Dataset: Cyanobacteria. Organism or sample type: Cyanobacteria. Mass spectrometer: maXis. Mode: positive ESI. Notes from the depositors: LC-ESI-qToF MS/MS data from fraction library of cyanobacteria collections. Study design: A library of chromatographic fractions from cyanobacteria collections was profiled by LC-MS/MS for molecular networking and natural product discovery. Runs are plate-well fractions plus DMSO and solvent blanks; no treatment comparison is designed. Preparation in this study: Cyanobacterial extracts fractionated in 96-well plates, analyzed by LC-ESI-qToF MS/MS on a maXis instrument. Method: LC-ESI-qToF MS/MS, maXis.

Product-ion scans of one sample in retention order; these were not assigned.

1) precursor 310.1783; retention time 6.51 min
123.1197; I=77
132.9869; I=77
133.0879; I=69
134.0978; I=72
150.0961; I=67
151.0241; I=74
174.9006; I=58
175.9550; I=56
179.0095; I=55
183.0691; I=69
193.0825; I=78
205.0434; I=63
215.1364; I=99
220.1838; I=56
225.1165; I=66
231.1344; I=56
238.1031; I=72
245.1815; I=67
251.1952; I=58
266.9219; I=75
270.0722; I=58
271.2640; I=56
271.8938; I=55
273.2179; I=55
277.0507; I=99
277.0805; I=86
283.1830; I=70
295.2453; I=56
296.9302; I=74
308.1703; I=55
308.2300; I=75
308.2660; I=88
310.1758; I=999

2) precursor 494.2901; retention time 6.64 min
105.0701; I=87
109.0631; I=114
123.1130; I=81
133.0833; I=76
150.0887; I=140
187.1578; I=79
191.0689; I=87
192.1405; I=76
195.0009; I=87
195.0859; I=79
208.0896; I=79
217.0937; I=93
233.1022; I=81
236.0743; I=78
236.0957; I=102
238.1030; I=132
256.1941; I=89
261.1331; I=81
276.1211; I=999
277.1300; I=231
284.0878; I=91
288.9321; I=98
297.1804; I=78
327.2031; I=89
330.2016; I=87
374.2520; I=97
382.2762; I=85
400.7681; I=78
401.2184; I=98
435.1883; I=93
449.3137; I=85
462.2551; I=121
477.2832; I=121
492.2719; I=441
492.3259; I=89
494.2863; I=831

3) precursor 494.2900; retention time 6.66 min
126.0919; I=60
141.1054; I=42
147.0005; I=35
162.9665; I=35
166.1322; I=36
168.1030; I=60
194.1177; I=54
216.0927; I=35
217.1108; I=39
225.2293; I=34
228.9001; I=38
234.1052; I=48
237.1091; I=32
239.2340; I=36
249.1358; I=52
250.1063; I=56
260.1204; I=33
267.1697; I=34
276.1213; I=810
276.2190; I=36
277.1212; I=128
288.9207; I=40
317.1218; I=35
322.3317; I=33
386.2196; I=40
387.2255; I=34
394.2907; I=38
410.1730; I=35
427.6761; I=38
462.2571; I=66
471.6648; I=36
476.2704; I=185
477.2864; I=79
478.2989; I=48
492.2704; I=179
494.2852; I=999

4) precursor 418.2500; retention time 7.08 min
89.0655; I=75
109.1026; I=51
149.0215; I=48
162.9745; I=53
196.0835; I=41
207.0975; I=40
208.1270; I=50
222.0867; I=48
223.1349; I=48
226.9489; I=40
249.1143; I=44
273.2573; I=41
292.1277; I=46
296.1794; I=41
313.1654; I=43
313.2041; I=51
321.2410; I=89
327.2139; I=44
338.9494; I=47
350.8974; I=44
353.1920; I=39
373.3132; I=50
382.7238; I=47
402.2277; I=44
408.1609; I=56
409.1265; I=54
414.2915; I=40
416.1519; I=50
416.2507; I=55
418.2458; I=999

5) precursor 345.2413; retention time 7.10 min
133.9779; I=34
135.0027; I=69
151.1047; I=34
193.0133; I=40
199.9906; I=42
208.9547; I=49
216.9178; I=34
217.1641; I=37
224.0992; I=33
232.9199; I=34
239.1667; I=34
244.2038; I=44
255.8979; I=33
261.2135; I=34
267.2310; I=64
268.2333; I=42
281.0200; I=34
281.1735; I=36
283.2029; I=39
286.3080; I=62
287.3206; I=46
288.0498; I=34
294.0665; I=35
295.1596; I=34
299.1948; I=34
300.2218; I=41
303.1560; I=34
315.1302; I=34
325.0861; I=36
327.1980; I=67
328.1997; I=41
343.0636; I=44
343.1193; I=34
343.2239; I=71
345.2396; I=999

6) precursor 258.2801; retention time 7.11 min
101.9459; I=25
103.0541; I=24
108.1360; I=31
113.9916; I=34
117.0894; I=25
120.0234; I=28
123.1200; I=27
124.0844; I=23
133.1020; I=47
139.1127; I=23
141.1081; I=31
149.1290; I=38
151.1023; I=26
151.9524; I=27
157.1257; I=31
165.1592; I=24
177.0788; I=23
183.1391; I=27
189.1606; I=82
191.1404; I=24
194.9453; I=24
195.1586; I=24
206.1048; I=26
207.1742; I=36
209.0698; I=24
216.9266; I=23
219.1778; I=24
221.1475; I=24
221.2304; I=24
232.2703; I=36
239.1436; I=40
240.0633; I=26
241.0789; I=29
243.1165; I=26
256.2629; I=76
258.2785; I=999

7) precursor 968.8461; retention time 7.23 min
422.9625; I=83
424.9604; I=69
426.9562; I=22
458.9382; I=55
460.9366; I=72
462.9330; I=42
494.9185; I=722
495.9187; I=178
496.9155; I=999
497.9171; I=221
498.9127; I=671
499.9142; I=104
500.9080; I=273

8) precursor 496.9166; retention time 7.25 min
132.9762; I=61
134.9681; I=56
149.0325; I=56
182.0095; I=101
183.9988; I=270
185.9923; I=100
186.0433; I=59
222.9062; I=56
223.9892; I=85
226.9147; I=61
226.9417; I=59
255.9532; I=137
257.9555; I=82
283.1729; I=56
289.9108; I=65
297.1711; I=60
348.1905; I=56
396.2986; I=58
400.9738; I=58
402.9751; I=65
422.9627; I=310
423.9626; I=95
424.9621; I=232
425.6506; I=56
426.9557; I=85
427.0190; I=59
438.9513; I=101
458.9389; I=496
459.9450; I=132
460.9367; I=633
461.9406; I=82
462.9356; I=271
494.4236; I=67
494.5629; I=147
494.9155; I=501
496.9131; I=999

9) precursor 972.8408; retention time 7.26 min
422.9609; I=67
424.9587; I=111
426.9552; I=66
458.9393; I=50
460.9360; I=95
462.9341; I=73
464.9276; I=35
494.9176; I=578
495.9214; I=159
496.9147; I=999
497.9164; I=372
498.9110; I=998
499.9128; I=252
500.9082; I=533
501.9098; I=63
502.9050; I=117

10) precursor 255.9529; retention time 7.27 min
97.0605; I=241
100.0399; I=194
110.1007; I=204
114.8837; I=185
115.0737; I=194
116.8375; I=259
121.1035; I=222
122.0950; I=185
123.1131; I=194
133.0880; I=241
137.0291; I=199
143.1392; I=194
148.1179; I=204
151.1133; I=199
165.1261; I=241
176.9703; I=194
177.0577; I=217
182.8026; I=259
183.1176; I=213
185.9917; I=213
187.0557; I=204
188.1667; I=190
193.9131; I=245
194.2015; I=185
207.1739; I=444
208.9347; I=259
213.9267; I=217
214.9165; I=190
215.9429; I=213
219.2103; I=208
219.9240; I=273
219.9729; I=338
239.1437; I=356
241.0636; I=213
254.1120; I=250
255.9537; I=999

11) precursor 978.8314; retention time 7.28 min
182.0092; I=49
185.9998; I=44
217.0381; I=74
255.9427; I=52
368.0219; I=46
368.9985; I=65
401.9726; I=45
422.9609; I=66
423.9669; I=62
424.9588; I=303
425.9606; I=74
426.9561; I=346
427.9570; I=116
428.9548; I=127
429.9505; I=63
440.9392; I=46
445.9580; I=46
458.9274; I=74
460.9421; I=88
461.9320; I=62
462.9337; I=351
463.9362; I=50
464.9294; I=346
494.9134; I=99
496.9146; I=352
497.9153; I=124
498.9082; I=999
499.9091; I=210
500.9073; I=647
501.9160; I=200
502.9018; I=507
503.9017; I=59
504.9009; I=94
850.8573; I=52
919.2795; I=52
920.1729; I=45

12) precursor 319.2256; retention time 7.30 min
105.0703; I=64
127.0709; I=52
149.0424; I=47
163.1095; I=55
166.0841; I=56
172.1141; I=50
179.0625; I=52
184.0023; I=48
191.1408; I=48
199.1431; I=67
206.9261; I=52
215.1893; I=55
217.1557; I=48
219.1399; I=99
222.9570; I=60
224.8839; I=50
229.9682; I=59
230.9744; I=64
234.7525; I=60
237.9775; I=62
239.9743; I=69
246.2020; I=55
248.2204; I=48
261.1336; I=64
275.1990; I=116
278.1553; I=62
283.2269; I=56
288.2835; I=60
291.2241; I=59
301.2261; I=55
302.9002; I=61
303.2398; I=78
316.2306; I=59
317.1179; I=137
317.2075; I=90
319.2233; I=999
